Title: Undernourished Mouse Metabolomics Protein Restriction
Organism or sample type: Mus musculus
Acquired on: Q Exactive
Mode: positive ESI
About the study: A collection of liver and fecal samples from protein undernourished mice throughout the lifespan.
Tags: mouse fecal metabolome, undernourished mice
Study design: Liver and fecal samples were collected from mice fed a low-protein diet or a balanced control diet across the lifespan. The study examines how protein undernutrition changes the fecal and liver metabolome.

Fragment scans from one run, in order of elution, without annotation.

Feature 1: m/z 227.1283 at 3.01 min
70.065/100.00% | 86.097/17.98% | 116.071/17.19% | 169.038/2.94%

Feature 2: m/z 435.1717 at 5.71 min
435.171/100.00% | 81.071/15.45% | 67.055/13.54% | 95.086/12.49% | 119.086/10.64%
79.055/10.19% | 93.071/8.47% | 399.330/8.45% | 91.055/8.33% | 97.065/8.04%
414.403/7.28% | 123.082/7.23% | 145.101/7.10% | 208.177/6.88% | 87.045/6.63%
55.055/6.51% | 85.029/5.96% | 135.118/5.94% | 409.719/5.80%

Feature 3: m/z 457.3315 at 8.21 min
457.329/100.00% | 81.070/12.65% | 95.087/9.67% | 121.102/9.12% | 67.055/5.63%
69.071/5.48% | 326.664/5.32% | 171.801/4.97% | 123.081/4.64% | 83.086/4.28%

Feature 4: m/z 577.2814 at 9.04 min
577.281/100.00% | 445.241/11.73% | 431.220/10.53% | 546.800/6.85% | 335.655/6.70%
66.897/6.05% | 71.086/5.42% | 70.095/5.22%

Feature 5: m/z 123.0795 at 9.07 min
123.080/100.00% | 82.053/15.78% | 81.045/1.91% | 89.079/1.91%
